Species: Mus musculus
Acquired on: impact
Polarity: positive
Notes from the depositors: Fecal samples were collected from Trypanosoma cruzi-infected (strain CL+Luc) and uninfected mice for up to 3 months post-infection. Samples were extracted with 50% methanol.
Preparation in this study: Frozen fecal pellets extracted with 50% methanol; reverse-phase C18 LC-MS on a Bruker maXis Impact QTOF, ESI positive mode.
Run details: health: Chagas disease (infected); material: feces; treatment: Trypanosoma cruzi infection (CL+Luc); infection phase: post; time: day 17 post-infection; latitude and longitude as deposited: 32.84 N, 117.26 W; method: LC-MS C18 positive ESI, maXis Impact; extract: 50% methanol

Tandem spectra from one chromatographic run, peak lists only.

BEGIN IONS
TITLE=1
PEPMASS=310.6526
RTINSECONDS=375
81.0776 51
105.0779 66
107.0921 104
123.0501 289
133.1067 70
135.1230 65
145.1070 94
147.1216 95
159.1234 121
173.1383 61
185.1370 59
186.0278 74
199.1528 65
202.0226 165
204.0373 146
213.1678 50
220.0318 299
222.0485 190
230.0159 148
238.0424 491
239.0467 53
239.1839 64
240.0587 248
248.0261 447
249.0312 54
266.0377 999
267.0406 79
284.0479 161
END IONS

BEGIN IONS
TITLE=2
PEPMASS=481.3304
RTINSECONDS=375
95.0914 18
149.1008 40
161.1361 19
184.0795 43
215.1832 16
266.0400 16
306.2833 64
307.2849 37
313.2161 26
335.1930 104
336.1928 19
341.2123 20
353.2007 65
354.2044 16
357.2810 20
397.2733 90
398.2834 22
414.2408 24
431.2557 24
432.2494 53
437.2664 101
438.2699 24
449.2676 37
450.2627 62
467.2707 20
468.2748 32
479.2844 40
481.3302 999
END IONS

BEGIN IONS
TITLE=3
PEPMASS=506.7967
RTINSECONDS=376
105.0769 70
145.1060 96
147.1224 89
192.0693 73
199.1553 74
201.1673 65
230.0179 110
245.1605 65
247.1750 103
248.0272 341
266.0374 918
267.0409 87
284.0493 99
311.1507 77
355.2661 999
356.2704 278
357.2825 519
358.2831 154
411.2248 110
429.2333 187
431.2496 99
447.2480 224
448.2527 76
449.2604 229
450.2629 79
465.2516 76
467.2633 70
504.3740 69
END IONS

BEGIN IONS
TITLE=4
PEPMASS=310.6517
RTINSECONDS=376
95.0922 65
105.0764 80
107.0920 85
119.0900 69
123.0493 249
133.1065 85
145.1073 154
147.1224 92
157.1073 59
159.1225 70
161.1389 64
184.0110 78
185.1389 75
186.0282 98
199.1515 64
202.0219 178
204.0380 145
220.0324 320
222.0479 211
227.1852 63
230.0162 118
238.0416 459
239.1816 67
240.0572 293
248.0274 488
266.0382 999
267.0399 108
284.0459 133
END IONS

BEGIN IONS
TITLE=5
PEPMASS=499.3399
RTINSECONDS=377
333.2447 42
433.2797 28
461.2934 71
461.7928 39
479.3145 22
480.3217 16
497.3163 492
497.8029 129
499.3399 999
END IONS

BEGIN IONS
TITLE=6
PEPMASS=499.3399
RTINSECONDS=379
135.1239 21
333.2473 44
367.2158 23
368.2202 21
433.2855 28
461.2916 163
461.7939 72
462.2905 24
479.3144 36
496.3128 21
497.3102 672
497.8040 233
499.3405 999
END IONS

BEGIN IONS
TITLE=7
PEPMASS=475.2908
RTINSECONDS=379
109.1044 74
131.0778 64
135.1223 71
149.1020 203
184.0763 57
189.1314 118
191.1115 55
201.1006 107
240.1040 94
259.1436 62
266.0379 72
306.2810 161
337.2066 77
337.2774 56
355.2665 68
413.2417 153
414.2367 61
431.2475 315
432.2560 87
439.2815 297
439.7830 158
441.3356 55
449.2614 411
450.2614 143
467.2677 186
468.2695 63
473.3272 179
475.2908 999
END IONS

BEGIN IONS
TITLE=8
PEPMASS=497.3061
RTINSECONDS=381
104.1134 41
109.1049 43
123.0517 32
131.0735 57
159.1227 29
184.0783 134
259.1441 35
317.1825 35
317.2491 31
333.2404 44
335.1939 69
349.2058 40
353.2036 126
367.2186 199
368.2226 31
377.1937 35
385.2268 103
431.1812 38
449.2586 65
461.2926 298
461.7911 133
462.3022 54
467.2738 49
479.3193 28
494.3108 28
494.3527 38
495.3061 295
497.3100 999
END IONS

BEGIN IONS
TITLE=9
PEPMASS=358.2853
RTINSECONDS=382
81.0774 309
93.0756 371
95.0920 680
105.0767 455
107.0915 880
109.1076 594
119.0917 716
121.1073 681
133.1071 948
135.1228 999
145.1066 420
147.1230 843
149.1382 739
159.1218 452
161.1377 846
163.1522 342
173.1375 331
175.1528 487
187.1537 304
195.1442 266
201.1697 275
215.1827 979
221.1578 498
235.1747 284
247.1736 556
261.1882 528
275.2042 359
358.2863 543
END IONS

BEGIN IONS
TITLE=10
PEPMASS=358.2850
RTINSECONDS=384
81.0767 404
93.0769 373
95.0926 617
105.0765 570
107.0915 694
109.1077 658
119.0918 585
121.1080 561
133.1069 975
135.1227 999
145.1068 306
147.1229 812
149.1387 776
159.1228 513
161.1378 777
163.1531 340
173.1384 291
175.1535 510
187.1526 352
189.1690 251
195.1425 302
201.1682 385
215.1841 748
221.1574 303
247.1748 544
261.1894 389
275.2034 245
358.2845 449
END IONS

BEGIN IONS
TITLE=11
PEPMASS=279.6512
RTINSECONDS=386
81.0774 85
86.1031 130
91.0603 65
95.0921 128
104.1126 431
105.0744 90
107.0900 66
109.1081 58
112.9969 178
118.9256 75
121.1076 69
125.0066 240
131.0072 221
136.9376 158
139.0377 61
149.0186 145
154.9470 181
167.0445 55
172.9574 134
180.9614 153
184.0783 999
185.0796 60
190.9676 122
198.9718 213
216.9822 224
225.1364 90
228.9823 128
240.1027 59
END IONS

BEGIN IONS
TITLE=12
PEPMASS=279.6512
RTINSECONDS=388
67.0623 124
81.0778 242
86.1040 209
95.0925 156
104.1139 589
105.0769 121
107.0914 150
109.1064 180
112.9962 264
118.9251 121
125.0049 293
131.0063 151
135.1222 129
136.9354 160
149.0189 146
154.9458 236
161.1371 114
162.9510 123
172.9544 245
180.9629 236
184.0784 999
190.9662 271
197.1058 116
198.9710 335
210.9718 111
216.9816 329
225.1365 237
228.9831 183
END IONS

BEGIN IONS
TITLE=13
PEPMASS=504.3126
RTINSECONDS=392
103.0844 23
109.1071 18
131.0770 84
148.0082 20
149.1020 18
184.0769 33
201.1002 52
230.1184 31
259.1416 24
288.1669 35
337.2061 19
337.2786 20
355.2630 29
383.3383 25
413.2321 20
415.2665 18
431.2445 23
433.2885 30
449.2608 57
465.2963 21
467.2689 45
468.3008 335
468.8020 159
469.3012 67
501.3137 28
501.3563 112
502.3630 70
504.3116 999
END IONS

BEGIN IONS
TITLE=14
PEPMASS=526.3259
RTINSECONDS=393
81.0771 14
103.0817 20
109.1082 13
117.0961 12
121.1066 12
126.0264 13
131.0764 97
132.1063 25
142.0318 14
165.0970 59
174.0965 14
175.1388 14
197.0989 13
201.1010 32
230.1220 39
259.1410 28
319.1729 18
383.3333 13
429.2029 16
449.2569 28
490.3134 360
490.8158 221
491.3204 82
491.8131 15
509.2904 13
523.3146 19
524.3258 15
526.3235 999
END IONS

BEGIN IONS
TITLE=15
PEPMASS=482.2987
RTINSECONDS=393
103.0814 24
107.0893 24
109.1093 25
121.1085 23
131.0749 59
147.1217 23
149.1005 69
150.1046 31
181.0867 39
184.0819 39
185.1320 24
189.1294 42
201.0989 51
230.1212 36
269.1554 23
308.2980 121
397.2700 23
437.2643 115
446.2859 243
446.7872 165
447.2857 34
463.2936 35
464.2802 25
465.3003 22
479.2747 37
479.3147 22
480.2902 28
482.2981 999
END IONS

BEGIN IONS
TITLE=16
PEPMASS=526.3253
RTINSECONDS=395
81.0407 12
86.1020 16
95.0940 15
104.1141 17
109.1101 19
131.0756 55
133.0920 13
165.0953 46
201.1039 27
230.1253 12
284.1649 19
313.1957 13
342.2054 15
370.2484 12
449.2598 17
467.2752 16
481.2263 12
490.3174 260
490.8159 177
491.3125 41
505.3359 13
523.3375 24
524.3365 12
526.3259 999
END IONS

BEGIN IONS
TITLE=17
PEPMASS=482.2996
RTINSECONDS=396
104.1096 31
117.0975 25
126.0282 61
131.0774 38
133.1060 44
135.1222 30
149.1012 68
151.0805 26
157.1076 35
159.1187 37
161.1366 26
165.0966 43
175.1469 26
184.0776 24
201.0998 38
230.1217 31
308.2994 169
309.3017 26
333.2459 51
411.1758 29
437.2720 33
446.2878 143
446.7908 72
478.2271 30
479.2754 51
479.3327 39
480.3353 33
482.2982 999
END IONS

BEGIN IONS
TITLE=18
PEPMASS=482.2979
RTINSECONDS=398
85.0714 24
95.0915 27
103.0432 23
109.1072 32
121.1067 36
126.0280 27
133.1077 32
147.1203 23
149.1022 38
149.1376 29
159.1216 26
161.1413 35
165.0950 37
184.0777 44
201.0957 31
201.1680 27
308.2971 163
309.3020 36
333.2477 54
446.2885 106
446.7957 29
463.2849 29
464.2985 34
479.2884 36
480.3002 30
482.2986 999
END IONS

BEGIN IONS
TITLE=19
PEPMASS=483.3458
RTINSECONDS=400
126.0276 10
135.1223 7
145.1057 8
147.1225 6
159.1246 6
175.1464 6
184.0771 12
189.1356 7
308.2956 21
309.3000 7
333.2395 7
353.2040 7
397.2723 12
411.1780 7
423.3289 7
446.2945 11
464.2970 7
480.2882 12
481.3282 144
483.3456 999
END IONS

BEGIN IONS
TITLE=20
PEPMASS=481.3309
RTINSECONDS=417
86.1036 26
104.1139 73
107.0929 13
125.0057 20
125.1039 14
147.1202 15
149.1018 28
161.1351 12
165.0967 31
166.0683 17
181.0301 22
184.0776 97
187.0424 32
188.0455 12
199.1135 12
224.0981 22
240.1035 23
315.2332 11
317.2488 109
318.2565 19
337.2063 22
339.2800 17
343.2266 14
355.2214 22
356.2197 19
445.7816 12
479.3137 34
481.3307 999
END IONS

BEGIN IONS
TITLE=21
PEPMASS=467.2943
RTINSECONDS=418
93.0743 37
109.1080 39
149.1019 232
150.1053 42
155.0157 34
189.1325 91
189.1713 33
201.0970 49
203.1489 55
292.3051 86
315.2333 48
337.2114 62
411.3686 38
427.2849 66
438.7924 36
465.3026 222
467.2931 999
END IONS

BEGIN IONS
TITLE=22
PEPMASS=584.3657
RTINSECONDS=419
103.0825 21
117.0983 13
131.0757 88
132.0819 12
133.0872 10
141.0230 9
146.0646 11
161.1355 9
201.1024 30
230.1202 30
259.1403 15
284.1628 12
288.1642 9
355.2167 9
435.2537 10
517.3313 9
519.3268 14
548.2835 17
548.3561 266
548.8585 167
549.3587 75
549.8575 17
551.3256 9
581.3530 10
584.3670 999
END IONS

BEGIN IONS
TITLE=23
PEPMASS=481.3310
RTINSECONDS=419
104.1145 57
105.0744 21
107.0935 23
109.1064 32
125.0054 31
147.1225 27
149.1001 54
165.0960 59
166.1032 40
184.0768 76
187.0404 18
191.1108 28
205.1328 26
224.0997 18
240.1011 20
317.2504 110
318.2545 20
331.2282 18
419.1184 23
425.3456 18
445.2793 26
445.7904 31
463.3060 18
464.2806 28
479.3117 85
481.3301 999
END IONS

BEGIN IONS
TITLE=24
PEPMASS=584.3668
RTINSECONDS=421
103.0812 14
117.0965 12
131.0761 84
132.0816 10
141.0230 10
146.0643 10
149.1402 10
159.0336 8
175.1388 11
201.1015 18
230.1215 16
242.2866 7
259.1412 27
288.1630 8
327.1744 10
337.2067 7
385.2266 7
548.2935 11
548.3551 207
548.8585 119
549.3608 53
549.8644 20
551.3420 7
555.3547 9
581.3307 12
581.3683 19
582.3323 9
584.3663 999
END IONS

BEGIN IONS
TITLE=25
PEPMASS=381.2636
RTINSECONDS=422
95.0892 49
105.0772 64
109.1078 47
121.1070 46
123.1248 94
131.0917 59
133.1089 60
147.1219 97
159.1196 45
161.1400 58
171.1226 69
173.1362 57
215.1840 68
253.1985 83
255.2172 88
337.2089 268
338.2098 116
353.2042 97
355.2237 206
356.2241 76
381.2653 999
END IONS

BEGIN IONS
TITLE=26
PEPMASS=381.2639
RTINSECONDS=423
79.0605 50
107.0918 74
109.1090 59
121.1077 71
133.1065 52
135.1245 69
147.1242 94
159.1172 97
175.1525 70
203.1761 60
243.0909 48
254.2048 128
255.2125 84
319.1960 98
337.2082 428
338.2137 66
353.1988 68
355.2203 237
356.2253 66
381.2648 999
END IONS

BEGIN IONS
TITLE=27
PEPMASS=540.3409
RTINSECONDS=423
87.0506 9
117.0978 12
131.0766 36
132.1061 21
133.0919 9
149.1374 8
175.1370 13
189.0827 8
194.1091 11
223.1331 8
230.1248 7
242.2887 9
347.1822 8
355.2202 13
419.2272 10
451.2823 7
477.2739 10
504.3279 91
504.8324 40
505.3335 25
505.8347 8
511.3409 14
511.8349 11
521.3080 7
538.3494 7
540.3416 999
END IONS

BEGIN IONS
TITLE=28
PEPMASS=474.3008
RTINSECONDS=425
105.0747 20
131.0772 34
139.0289 42
147.1219 23
149.1013 24
152.0365 23
165.0958 49
173.1351 24
174.0948 44
175.1444 20
194.1125 18
201.0142 23
201.1068 31
201.1716 18
223.1324 24
230.1225 52
282.1826 23
290.1772 18
331.2201 23
430.2972 31
431.3008 21
433.2650 22
438.2912 385
438.7961 246
439.2933 89
451.2887 18
471.3386 19
474.3007 999
END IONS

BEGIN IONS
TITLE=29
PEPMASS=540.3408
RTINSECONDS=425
117.0976 23
131.0766 14
132.1063 5
145.1083 6
175.1374 6
233.1784 7
242.2873 9
303.1420 8
361.1880 11
371.2487 5
389.2522 6
390.2461 5
419.2304 13
477.2693 8
478.2678 6
504.3290 35
504.8325 28
505.3336 11
511.3434 16
511.8321 17
535.2994 5
537.3382 9
540.3410 999
END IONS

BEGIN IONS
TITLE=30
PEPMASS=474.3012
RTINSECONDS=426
93.0772 24
95.0924 47
121.1060 25
131.0765 51
145.1070 24
147.1227 33
160.0630 29
161.1319 27
163.1549 23
165.0947 98
166.1023 27
173.1387 32
174.1008 23
180.0783 25
181.0879 51
201.1004 47
202.1060 25
205.1292 24
223.1287 32
230.1237 45
259.1426 32
430.3028 22
438.2931 356
438.7910 245
439.2961 81
471.2527 24
472.3326 24
474.3027 999
END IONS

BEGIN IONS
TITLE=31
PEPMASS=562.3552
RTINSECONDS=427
117.0963 52
131.0747 21
146.0675 15
149.1370 13
242.2874 15
279.2310 15
281.2509 75
282.2540 22
387.1903 12
405.2097 21
429.3005 17
509.3342 13
513.3187 16
514.3301 15
526.3459 96
526.8431 22
527.3419 17
532.3459 13
533.3531 27
533.8569 18
559.3333 52
560.3345 30
562.3531 999
END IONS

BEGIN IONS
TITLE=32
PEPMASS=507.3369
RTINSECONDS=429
131.0761 50
161.0882 53
161.1381 50
184.0761 95
371.2353 49
375.2063 52
458.3353 50
458.8376 52
459.3166 81
460.3187 59
469.3022 85
474.3028 153
475.3176 49
477.3275 197
478.3278 53
487.3084 87
488.3115 64
491.2888 64
504.2436 49
504.3064 132
504.8015 91
505.3221 999
END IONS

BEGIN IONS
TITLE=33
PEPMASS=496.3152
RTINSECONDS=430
107.0922 14
116.0765 22
117.0964 17
124.0437 25
131.0753 22
155.0179 23
184.0800 30
331.1741 18
389.2160 27
433.2652 13
447.2592 14
451.2751 16
460.2987 15
467.3156 29
467.8177 23
477.3055 16
479.3479 16
493.3248 20
494.3022 23
494.3764 14
496.3131 999
END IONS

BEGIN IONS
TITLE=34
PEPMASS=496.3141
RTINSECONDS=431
98.9888 18
116.0761 23
124.0431 13
135.1217 15
175.1464 17
184.0770 32
347.1693 15
389.2210 22
447.2615 20
448.2630 20
460.8073 23
467.3147 38
467.7991 17
477.3011 15
493.2971 22
493.3592 19
494.3481 19
496.3133 999
END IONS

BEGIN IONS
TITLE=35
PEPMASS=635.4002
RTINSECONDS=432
131.0764 151
321.2134 68
337.2111 34
339.2233 471
340.2265 46
353.2049 86
355.2206 69
357.2338 937
358.2381 64
375.2447 412
376.2484 68
599.3898 201
599.8926 176
600.3939 52
633.4318 35
635.4001 999
END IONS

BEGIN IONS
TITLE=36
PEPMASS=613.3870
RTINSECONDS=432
103.0833 18
117.0965 15
131.0757 153
132.0777 9
181.0908 9
201.1023 27
230.1239 35
259.1415 25
288.1601 10
317.2137 13
319.2301 9
327.1853 10
461.2681 9
577.3759 286
577.8799 180
578.3763 70
578.8826 10
610.3600 17
611.3384 14
611.4000 20
613.3876 999
END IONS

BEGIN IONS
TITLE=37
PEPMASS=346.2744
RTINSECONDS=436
345.2415 120
346.2743 999
END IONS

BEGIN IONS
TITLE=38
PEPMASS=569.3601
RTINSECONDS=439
99.0885 6
103.0462 13
117.0964 17
131.0762 13
165.0950 12
175.1386 16
233.1792 6
242.2863 8
303.1458 6
313.2002 10
361.1870 10
389.2531 6
419.2282 16
477.2689 6
533.3483 27
533.8459 16
534.3397 6
535.3077 6
540.3577 22
540.8568 14
541.3642 6
567.3012 5
569.3605 999
END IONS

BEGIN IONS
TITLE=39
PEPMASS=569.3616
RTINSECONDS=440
81.0381 5
103.0456 12
117.0960 20
131.0749 12
133.0990 5
147.0702 8
165.0956 8
175.1366 16
233.1788 8
242.2910 8
303.1476 8
313.2018 6
361.1837 10
419.2268 12
447.2921 5
477.2634 10
533.3530 13
533.8496 15
535.3116 5
540.3597 33
540.8572 13
541.3478 7
567.3677 6
569.3605 999
END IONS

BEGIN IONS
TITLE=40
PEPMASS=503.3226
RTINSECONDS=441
131.0755 74
165.0972 14
201.1033 15
211.1592 14
230.1250 23
233.1841 16
259.1432 16
451.2783 26
467.3105 344
467.8125 222
468.3130 76
468.8197 23
500.3070 16
500.3796 82
501.3536 104
503.3217 999
END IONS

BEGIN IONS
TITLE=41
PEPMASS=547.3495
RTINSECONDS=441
87.0516 10
103.0450 14
104.1130 7
117.0971 24
131.0751 9
175.1392 10
184.0783 15
233.1754 9
255.1643 8
313.2030 6
317.1656 11
341.3048 6
345.2435 6
372.2451 6
375.2007 14
433.2438 14
487.2812 14
487.3234 10
491.2872 16
492.2867 7
505.3230 5
511.3437 17
511.8408 15
518.3438 20
518.8481 13
523.3250 6
545.3518 17
547.3472 999
END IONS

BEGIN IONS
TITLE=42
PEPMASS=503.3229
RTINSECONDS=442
117.0978 32
131.0736 47
451.2750 42
467.3127 519
467.8121 388
468.3057 100
500.3836 101
501.3556 472
503.3212 999
END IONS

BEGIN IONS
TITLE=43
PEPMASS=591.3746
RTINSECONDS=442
131.0773 49
147.1181 13
148.0074 13
233.1784 19
555.3628 62
555.8661 28
556.3692 17
562.3744 27
562.8763 27
563.3699 13
579.3484 15
588.3917 17
589.3526 22
589.4041 64
591.3746 999
END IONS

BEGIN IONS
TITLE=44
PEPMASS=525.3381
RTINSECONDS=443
86.1046 17
104.1140 78
117.0954 20
125.0081 20
131.0766 17
135.1238 14
157.1287 13
184.0783 435
258.1153 16
331.1733 17
341.3079 45
429.2910 13
447.2633 18
489.3242 29
489.8264 16
496.3307 46
496.8413 28
506.3639 27
525.3357 999
END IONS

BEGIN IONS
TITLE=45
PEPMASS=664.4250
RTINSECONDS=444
103.0811 25
115.0834 19
117.0963 21
131.0761 171
132.0814 22
173.1033 16
189.1161 24
193.1210 15
259.1396 15
313.2107 18
327.1816 15
343.2322 23
345.2432 16
346.2760 63
355.2324 16
357.2280 14
365.2017 65
366.2051 16
383.2144 104
384.2202 16
628.4099 163
628.9140 150
629.4107 41
629.9265 16
661.4659 68
662.4100 20
662.4607 28
664.4221 999
END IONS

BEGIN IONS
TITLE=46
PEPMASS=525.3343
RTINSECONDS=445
104.1130 56
117.0591 14
125.0053 14
131.0782 11
175.1382 19
184.0781 342
185.0780 15
341.3080 37
342.3163 18
389.2191 31
447.2668 17
489.3237 13
496.3374 26
496.8381 15
505.2993 19
506.3608 13
523.3264 13
525.3348 999
END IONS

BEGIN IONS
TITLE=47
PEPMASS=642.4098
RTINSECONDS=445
103.0810 35
117.0981 17
131.0757 135
165.0963 110
199.0258 25
230.1219 21
321.2441 34
339.2226 124
340.2253 61
343.2257 41
345.2444 36
346.2728 104
347.2783 18
357.2335 229
358.2410 21
375.2455 111
376.2442 25
469.3694 176
470.3690 48
606.3976 188
606.9016 102
607.4009 47
607.9106 15
639.3841 15
639.4367 15
639.4860 66
640.4884 53
642.4088 999
END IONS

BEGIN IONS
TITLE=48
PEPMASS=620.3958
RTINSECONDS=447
103.0819 12
117.0960 24
118.0993 9
131.0756 115
175.1384 13
189.1177 13
193.1134 11
201.1020 9
230.1202 13
321.2443 67
323.2551 62
327.1833 12
357.2424 9
371.2101 13
584.3824 162
584.8857 127
585.3898 49
585.8898 9
591.3918 11
617.4015 19
617.4450 18
618.3468 13
620.3942 999
END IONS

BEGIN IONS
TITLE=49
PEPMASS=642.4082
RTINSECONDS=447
117.0969 33
131.0754 100
133.0906 27
165.0965 66
175.1401 28
279.2341 17
321.2415 23
339.1903 17
339.2244 111
340.2260 27
343.2203 26
345.2408 33
346.2766 108
347.2803 18
357.2332 220
358.2356 41
375.2456 111
376.2460 24
469.3655 106
470.3709 33
606.3988 140
606.9022 121
607.3996 39
613.4059 15
639.3931 16
639.4843 40
640.4912 23
642.4085 999
END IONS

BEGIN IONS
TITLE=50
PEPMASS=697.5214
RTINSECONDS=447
99.0870 8
115.0801 10
117.0957 27
118.1008 9
133.0912 8
175.1373 30
233.1785 15
357.2441 8
438.1758 12
487.3403 8
496.2194 11
603.4075 9
612.4186 45
612.9138 13
613.4291 8
688.4133 8
693.9258 11
694.4227 55
694.9224 39
695.4228 47
695.5046 31
695.8887 12
695.9247 16
697.5228 999
END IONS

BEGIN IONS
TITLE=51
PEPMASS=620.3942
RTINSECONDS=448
103.0809 15
117.0961 43
131.0764 70
147.1206 8
173.1389 7
175.1382 17
189.1215 8
233.1814 7
277.2191 8
279.2362 8
321.2482 19
322.2293 9
323.2573 13
333.2466 8
584.3304 10
584.3859 145
584.8840 105
585.3885 50
585.8823 10
587.3909 9
591.3948 21
617.3765 11
618.3735 10
620.3957 999
END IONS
